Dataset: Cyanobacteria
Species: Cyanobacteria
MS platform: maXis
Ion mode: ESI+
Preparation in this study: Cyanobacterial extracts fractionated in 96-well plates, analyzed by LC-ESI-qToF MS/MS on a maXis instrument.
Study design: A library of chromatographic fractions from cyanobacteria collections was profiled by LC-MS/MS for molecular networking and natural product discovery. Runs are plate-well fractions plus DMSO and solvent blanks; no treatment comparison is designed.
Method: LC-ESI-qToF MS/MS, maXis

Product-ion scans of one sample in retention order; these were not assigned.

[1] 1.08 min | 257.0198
Trace, <10%	135.956, 189.161, 162.976, 198.958, 212.970, 101.938, 132.960
Minor, 10-30%	134.957
Major, 30-70%	196.955
Dominant, >70%	178.946

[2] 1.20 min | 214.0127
Trace, <10%	90.984
Minor, 10-30%	137.999, 176.009, 97.996, 147.002, 107.000, 194.996
Major, 30-70%	137.002, 116.006
Dominant, >70%	146.007

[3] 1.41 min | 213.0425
Trace, <10%	135.050, 125.009
Minor, 10-30%	116.005, 107.000, 137.999, 147.005, 97.994
Major, 30-70%	137.002, 176.008
Dominant, >70%	146.008

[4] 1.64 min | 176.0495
Minor, 10-30%	125.011, 138.995, 137.997, 98.992
Major, 30-70%	101.003, 97.995
Dominant, >70%	116.005, 106.999, 137.000, 146.007

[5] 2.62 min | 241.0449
Trace, <10%	200.121, 128.069, 142.973, 110.974
Minor, 10-30%	198.991, 163.976, 164.967, 181.986
Major, 30-70%	180.982
Dominant, >70%	162.974

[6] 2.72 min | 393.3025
Dominant, >70%	206.016, 174.093, 340.078, 192.944, 269.017, 313.087, 150.029, 307.162, 312.974, 391.180

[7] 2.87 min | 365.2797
Major, 30-70%	289.078, 347.180, 363.115, 177.126, 303.169, 289.139, 261.072, 229.071, 149.022
Dominant, >70%	363.177

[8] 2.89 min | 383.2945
Trace, <10%	363.173, 221.080, 251.127, 195.099, 323.082
Minor, 10-30%	223.094, 305.073, 337.163, 365.192
Dominant, >70%	381.188

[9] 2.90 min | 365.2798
Minor, 10-30%	329.102, 199.129
Major, 30-70%	289.078, 205.081, 347.179, 259.087, 290.082, 132.940, 188.103
Dominant, >70%	363.176

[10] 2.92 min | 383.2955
Trace, <10%	307.151, 211.063, 251.127, 335.142
Minor, 10-30%	337.161, 363.179, 195.101, 223.094, 347.183
Dominant, >70%	381.187

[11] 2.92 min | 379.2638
Major, 30-70%	207.098, 251.122, 181.029
Dominant, >70%	363.175, 195.102, 347.179, 337.165, 147.039, 377.217, 305.134

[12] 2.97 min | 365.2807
Minor, 10-30%	207.098, 348.184, 211.064, 253.169, 135.079
Major, 30-70%	347.178, 319.150, 289.076, 247.133
Dominant, >70%	363.179

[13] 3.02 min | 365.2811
Minor, 10-30%	321.162, 233.116, 349.199, 348.189, 149.058, 207.098
Major, 30-70%	347.184, 205.087
Dominant, >70%	363.176, 319.152

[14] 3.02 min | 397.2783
Major, 30-70%	207.100, 395.167, 195.102, 395.201, 323.141, 379.163
Dominant, >70%	351.141, 363.176, 267.116, 395.239

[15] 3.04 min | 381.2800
Trace, <10%	307.151
Minor, 10-30%	207.099, 347.181, 263.126, 249.108, 221.112, 365.194, 221.079, 335.144
Dominant, >70%	379.171

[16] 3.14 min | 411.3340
Major, 30-70%	279.153, 277.143, 393.221, 225.110, 335.178, 278.143, 367.182
Dominant, >70%	409.215, 365.189, 255.084

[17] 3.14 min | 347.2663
Minor, 10-30%	158.104, 294.203, 329.021, 331.187
Major, 30-70%	290.173, 289.169, 197.048, 317.205
Dominant, >70%	345.166, 345.211

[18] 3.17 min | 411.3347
Minor, 10-30%	365.190, 209.117, 223.128, 262.153, 249.110, 377.227, 366.193, 279.154
Major, 30-70%	377.193
Dominant, >70%	409.219

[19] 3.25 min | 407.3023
Major, 30-70%	405.185, 278.151, 305.170, 249.145, 307.182, 389.199, 193.082
Dominant, >70%	363.178, 365.188, 279.152

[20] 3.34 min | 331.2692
Trace, <10%	208.108, 241.100, 159.076, 284.134, 313.272, 204.080, 176.057
Minor, 10-30%	313.171, 315.192
Dominant, >70%	329.201

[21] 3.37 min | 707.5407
Trace, <10%	319.150, 211.062, 261.146, 381.156, 367.197, 208.103, 205.084
Minor, 10-30%	366.196
Major, 30-70%	207.098
Dominant, >70%	365.193

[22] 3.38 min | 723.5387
Minor, 10-30%	365.194, 379.169, 349.198, 259.089
Major, 30-70%	211.063, 247.086, 381.158, 255.090
Dominant, >70%	397.183, 229.074

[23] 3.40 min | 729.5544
Minor, 10-30%	391.206, 207.096, 388.180, 393.224, 305.142, 389.184, 319.109
Major, 30-70%	365.194, 229.082
Dominant, >70%	387.176

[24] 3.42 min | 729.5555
Minor, 10-30%	388.178, 207.099, 393.224, 391.205, 365.194, 366.198, 233.065, 395.202
Major, 30-70%	229.081
Dominant, >70%	387.175

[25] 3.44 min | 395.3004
Minor, 10-30%	261.146, 319.151, 260.133, 301.143, 165.055, 208.099, 268.113, 195.097
Major, 30-70%	393.223
Dominant, >70%	207.100

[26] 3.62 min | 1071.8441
Trace, <10%	243.093, 311.130
Minor, 10-30%	365.193, 229.079, 731.383, 257.109, 369.172
Major, 30-70%	730.380, 387.172
Dominant, >70%	729.378

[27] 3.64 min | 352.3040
Major, 30-70%	263.127, 264.131, 259.168, 350.201, 263.156, 316.201, 255.089, 207.102, 222.120
Dominant, >70%	304.156

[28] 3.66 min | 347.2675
Minor, 10-30%	303.153, 273.181, 263.125, 131.086, 107.082, 273.151, 331.194, 149.057
Major, 30-70%	207.099
Dominant, >70%	301.141

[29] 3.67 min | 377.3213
Minor, 10-30%	205.088, 191.070, 139.112, 333.171, 343.230, 289.172, 289.079
Major, 30-70%	375.214, 236.140
Dominant, >70%	235.136

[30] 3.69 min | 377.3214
Major, 30-70%	299.196, 195.142, 129.086, 375.175, 180.034, 349.167, 187.080, 260.088, 333.165
Dominant, >70%	375.216

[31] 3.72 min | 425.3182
Trace, <10%	195.083, 198.068, 125.022
Minor, 10-30%	348.182, 349.169, 305.169, 179.046, 285.107, 295.155
Dominant, >70%	347.183

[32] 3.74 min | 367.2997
Trace, <10%	334.210, 195.100, 247.131
Minor, 10-30%	333.204, 221.115, 319.151, 331.187, 279.118, 365.195
Dominant, >70%	207.099

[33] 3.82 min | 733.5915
Trace, <10%	361.199
Minor, 10-30%	390.194, 393.226, 391.208, 379.207, 229.079, 395.206, 303.120
Major, 30-70%	367.207
Dominant, >70%	389.192

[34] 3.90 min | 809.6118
Trace, <10%	439.201, 453.179, 394.225, 347.187, 396.209, 454.171
Minor, 10-30%	393.222, 395.203
Major, 30-70%	438.197
Dominant, >70%	437.193

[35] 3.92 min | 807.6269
Trace, <10%	439.200, 394.226, 440.198, 454.174, 391.208, 453.172
Minor, 10-30%	393.225, 438.197, 395.204
Dominant, >70%	437.194

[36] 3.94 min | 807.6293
Trace, <10%	439.199, 396.205, 453.172, 455.164, 454.168
Minor, 10-30%	395.205, 394.227
Major, 30-70%	438.195, 393.224
Dominant, >70%	437.193

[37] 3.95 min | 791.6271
Trace, <10%	379.209, 377.225, 380.247, 453.169, 376.214, 375.215
Minor, 10-30%	377.190, 379.243
Major, 30-70%	438.195
Dominant, >70%	437.193

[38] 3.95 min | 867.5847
Trace, <10%	438.187, 437.197, 523.281, 457.169, 219.101, 421.433, 645.894
Minor, 10-30%	454.169, 455.166
Dominant, >70%	453.166

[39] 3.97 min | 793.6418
Trace, <10%	439.193, 377.198, 193.079, 375.204, 440.203, 671.116, 378.236
Minor, 10-30%	438.196, 379.242
Dominant, >70%	437.193

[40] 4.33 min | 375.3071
Trace, <10%	295.187, 222.116, 207.095
Minor, 10-30%	275.161, 333.168, 345.198, 205.081, 131.048, 373.200
Dominant, >70%	221.116

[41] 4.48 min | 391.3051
Major, 30-70%	235.130, 359.220, 261.144, 304.160, 263.159, 205.087, 357.202, 221.116, 389.192
Dominant, >70%	279.157

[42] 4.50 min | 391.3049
Major, 30-70%	235.131, 191.065, 261.147, 318.181, 291.160, 347.186
Dominant, >70%	275.161, 279.157, 345.167, 277.139

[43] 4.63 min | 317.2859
Minor, 10-30%	240.988, 179.154, 203.163
Major, 30-70%	162.972, 161.090, 315.190, 121.096
Dominant, >70%	299.197, 315.226, 273.185

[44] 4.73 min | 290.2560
Trace, <10%	137.105, 132.087, 158.122, 161.057, 180.071
Minor, 10-30%	173.133, 117.069, 160.139, 271.168
Dominant, >70%	288.231

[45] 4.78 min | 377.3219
Minor, 10-30%	235.129, 221.114, 291.189, 209.115, 205.084
Major, 30-70%	331.188, 290.184, 315.156
Dominant, >70%	333.168, 345.203

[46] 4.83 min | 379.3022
Minor, 10-30%	331.185, 333.168, 346.205, 220.142, 236.134
Major, 30-70%	345.206, 235.131, 293.136, 377.231
Dominant, >70%	221.114

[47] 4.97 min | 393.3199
Minor, 10-30%	359.217, 236.131, 289.176, 205.082, 309.197, 277.122, 307.150
Major, 30-70%	391.209, 347.183
Dominant, >70%	235.131

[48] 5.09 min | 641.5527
Trace, <10%	246.159, 207.099, 337.172, 331.158
Minor, 10-30%	334.207, 355.187, 315.191, 287.159, 331.189
Dominant, >70%	333.202

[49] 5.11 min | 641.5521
Trace, <10%	246.159, 331.192, 331.162
Minor, 10-30%	334.206, 287.159, 315.193, 355.184, 206.127, 207.098
Dominant, >70%	333.204

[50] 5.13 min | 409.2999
Minor, 10-30%	334.205, 315.196, 309.202, 173.096, 251.104, 316.194, 252.109, 119.081
Major, 30-70%	287.164
Dominant, >70%	333.204

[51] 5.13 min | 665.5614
Trace, <10%	217.079, 501.273
Minor, 10-30%	229.080, 337.175, 356.189, 377.231, 309.143, 228.111, 338.175
Dominant, >70%	355.185

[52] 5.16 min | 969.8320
Minor, 10-30%	543.300, 641.372, 309.134, 229.076, 584.329
Major, 30-70%	291.127, 367.177, 350.171
Dominant, >70%	349.169, 331.158

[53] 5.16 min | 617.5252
Minor, 10-30%	315.193, 287.159, 310.206, 334.207, 208.101, 235.131, 316.192
Major, 30-70%	309.203, 207.098
Dominant, >70%	333.203

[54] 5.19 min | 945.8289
Minor, 10-30%	251.093, 332.162, 259.080, 269.107, 623.360, 309.141, 291.124
Major, 30-70%	367.177
Dominant, >70%	349.169, 331.157

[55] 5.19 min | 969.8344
Minor, 10-30%	332.166, 544.301, 270.105, 659.378
Major, 30-70%	251.097, 367.176, 269.107, 543.297
Dominant, >70%	349.168, 331.156

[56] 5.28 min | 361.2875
Trace, <10%	275.163, 112.893, 317.174, 150.065
Minor, 10-30%	316.163, 178.060, 248.009
Major, 30-70%	359.221, 187.074
Dominant, >70%	315.155

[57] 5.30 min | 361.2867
Minor, 10-30%	317.168, 187.071, 221.116, 287.157, 235.131, 96.090, 234.118, 286.313
Major, 30-70%	315.158
Dominant, >70%	359.220

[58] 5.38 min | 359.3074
Major, 30-70%	357.197, 325.163, 271.168, 343.191, 308.117, 230.104, 288.112
Dominant, >70%	275.161, 215.052, 279.192

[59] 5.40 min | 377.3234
Minor, 10-30%	291.187, 331.185, 193.118, 203.140, 262.149
Major, 30-70%	359.220, 360.227, 275.161, 375.213
Dominant, >70%	290.185

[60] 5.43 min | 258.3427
Major, 30-70%	243.094, 239.177, 83.033, 113.064, 174.079, 196.960, 131.087, 212.119, 189.163
Dominant, >70%	256.291

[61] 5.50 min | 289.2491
Major, 30-70%	273.178, 265.023, 140.919, 262.106, 185.136, 235.093, 222.169, 279.108
Dominant, >70%	287.315, 121.103

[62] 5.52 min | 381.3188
Trace, <10%	220.142, 209.114, 251.122
Minor, 10-30%	293.136, 219.135, 235.129, 345.203, 208.101
Major, 30-70%	347.219
Dominant, >70%	221.115

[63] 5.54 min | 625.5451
Major, 30-70%	201.072, 604.380, 310.271, 341.206, 257.032, 258.191, 243.023, 257.124, 324.137
Dominant, >70%	331.184

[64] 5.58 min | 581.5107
Dominant, >70%	416.938, 415.132, 263.140, 509.290, 209.023, 281.152, 323.177, 418.451, 309.297, 314.384

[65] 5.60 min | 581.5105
Dominant, >70%	198.039, 149.098, 187.062, 237.058, 218.165, 305.147, 271.153, 145.104, 285.176, 201.139

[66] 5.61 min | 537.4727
Major, 30-70%	289.175, 389.149, 290.116, 379.152, 186.086, 226.101
Dominant, >70%	408.205, 269.080, 169.121, 105.073

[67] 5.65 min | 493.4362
Dominant, >70%	150.096, 358.974, 450.720, 313.098, 488.827, 347.219, 329.026, 274.948, 165.027, 115.074

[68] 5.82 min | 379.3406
Minor, 10-30%	291.154, 123.036, 362.243, 249.143, 361.229, 331.162, 351.178
Major, 30-70%	377.229, 250.153
Dominant, >70%	235.130

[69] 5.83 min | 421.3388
Major, 30-70%	245.074
Dominant, >70%	321.142, 207.100, 146.979, 211.114, 402.229, 213.023, 269.112, 201.153, 333.173

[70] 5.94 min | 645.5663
Trace, <10%	229.076, 241.073, 369.188
Minor, 10-30%	336.222, 317.210, 207.100, 195.099, 333.176, 351.188
Dominant, >70%	335.219

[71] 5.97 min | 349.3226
Dominant, >70%	347.220, 307.082, 187.147, 147.047, 246.153, 189.166, 224.866, 273.185, 306.113, 211.063

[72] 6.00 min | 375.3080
Trace, <10%	235.129, 304.278, 373.195, 180.011, 277.146
Minor, 10-30%	357.205, 373.234, 263.053
Major, 30-70%	330.173
Dominant, >70%	329.172

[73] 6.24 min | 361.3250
Minor, 10-30%	158.963, 332.380, 315.974, 109.069, 359.177, 341.077, 166.988, 250.162, 268.118
Dominant, >70%	359.218

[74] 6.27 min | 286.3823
Minor, 10-30%	247.053, 268.265, 161.056, 243.235, 146.122
Major, 30-70%	171.101, 247.112, 211.102, 121.104
Dominant, >70%	284.292

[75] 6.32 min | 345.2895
Major, 30-70%	284.015, 327.227, 135.117, 255.092, 341.867, 252.954, 289.737
Dominant, >70%	343.225, 343.142, 279.230

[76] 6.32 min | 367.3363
Trace, <10%	291.206, 274.937, 149.127, 178.044
Minor, 10-30%	319.223, 320.231, 303.148, 149.092, 337.232
Dominant, >70%	235.130

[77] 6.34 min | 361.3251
Major, 30-70%	359.220, 341.205, 281.989, 267.024, 354.201, 223.140, 283.207, 321.230
Dominant, >70%	216.107, 359.182

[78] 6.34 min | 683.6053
Minor, 10-30%	649.908, 115.005, 255.076, 303.238, 566.277, 327.144, 376.184
Major, 30-70%	367.252, 680.382
Dominant, >70%	371.167

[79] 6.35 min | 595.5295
Major, 30-70%	511.276, 223.136, 593.482, 353.191, 318.067, 593.349, 258.103, 506.155, 547.254
Dominant, >70%	257.105

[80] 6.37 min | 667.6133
Minor, 10-30%	354.200, 439.236, 240.100, 336.188
Major, 30-70%	371.214, 257.106, 239.094, 275.115, 335.194
Dominant, >70%	353.197

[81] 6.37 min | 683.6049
Major, 30-70%	361.233, 653.407, 443.219, 457.129, 151.075, 176.061, 319.229, 231.133
Dominant, >70%	371.157, 235.133

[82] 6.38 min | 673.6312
Trace, <10%	339.189, 178.083, 273.116, 281.105
Minor, 10-30%	245.108, 361.233, 337.235, 341.206
Major, 30-70%	360.220
Dominant, >70%	359.216

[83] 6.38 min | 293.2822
Major, 30-70%	151.111, 165.124, 184.032, 291.230, 200.919
Dominant, >70%	160.128, 142.128, 275.175, 239.182, 277.214

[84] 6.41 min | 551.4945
Major, 30-70%	538.497, 179.110, 466.248, 549.290, 504.290, 220.936
Dominant, >70%	199.093, 465.255, 257.102, 142.069

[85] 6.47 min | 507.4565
Major, 30-70%	261.117, 239.930, 451.202
Dominant, >70%	421.220, 429.137, 400.702, 374.134, 199.099, 239.105, 285.297

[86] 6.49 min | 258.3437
Major, 30-70%	239.093, 235.094, 165.162, 85.905, 229.079, 196.148, 152.971, 224.097
Dominant, >70%	256.259, 256.299

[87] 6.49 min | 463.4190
Major, 30-70%	124.073, 326.073, 391.141, 369.912, 345.109, 365.228
Dominant, >70%	377.187, 211.068, 155.127, 181.054

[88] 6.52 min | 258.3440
Dominant, >70%	240.270, 214.921, 119.082, 215.034, 231.133, 248.963, 171.124, 240.146, 236.081, 240.109

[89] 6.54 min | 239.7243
Minor, 10-30%	219.133, 157.088, 192.017, 235.027
Major, 30-70%	204.121, 162.973, 165.101, 171.069
Dominant, >70%	218.133, 225.143

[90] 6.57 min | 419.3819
Major, 30-70%	178.136, 246.124
Dominant, >70%	333.162, 309.245, 365.783, 373.172, 199.098, 155.067, 146.984, 235.131

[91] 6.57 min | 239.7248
Major, 30-70%	225.144, 151.088, 181.094, 184.105, 177.169, 165.124, 165.102, 182.089
Dominant, >70%	204.121, 218.137

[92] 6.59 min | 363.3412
Major, 30-70%	215.148, 229.078, 151.116, 218.215, 235.095, 234.122
Dominant, >70%	286.313, 225.120, 209.118, 361.237

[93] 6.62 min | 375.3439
Major, 30-70%	167.067, 277.155, 276.126, 211.066, 261.163, 353.995, 78.973, 221.019
Dominant, >70%	373.231, 288.184

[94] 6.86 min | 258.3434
Major, 30-70%	123.115, 240.270, 189.168, 165.050, 207.173, 101.952, 215.203, 137.165, 139.113
Dominant, >70%	256.262

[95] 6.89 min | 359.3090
Major, 30-70%	169.023, 181.086, 268.904, 276.196, 297.140, 291.314, 226.945
Dominant, >70%	357.146, 279.200, 357.208

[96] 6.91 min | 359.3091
Major, 30-70%	288.917, 277.210, 357.355, 340.357, 149.105, 331.286, 291.229
Dominant, >70%	357.198, 255.156, 357.142

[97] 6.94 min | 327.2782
Minor, 10-30%	215.026
Major, 30-70%	285.275, 293.211, 297.207, 289.216, 187.022, 139.111, 141.111
Dominant, >70%	325.212, 286.310

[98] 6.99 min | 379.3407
Trace, <10%	377.232, 277.140, 265.141, 235.130, 278.148, 377.159
Minor, 10-30%	261.146, 280.160, 249.144
Dominant, >70%	279.157

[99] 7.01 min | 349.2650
Minor, 10-30%	241.097, 132.994, 121.102, 60.990
Major, 30-70%	261.144, 301.177, 305.213, 347.188
Dominant, >70%	347.224, 220.141

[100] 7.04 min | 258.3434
Dominant, >70%	143.046, 165.127, 127.074, 256.264, 109.102, 219.944, 202.114, 238.930, 136.930, 204.082
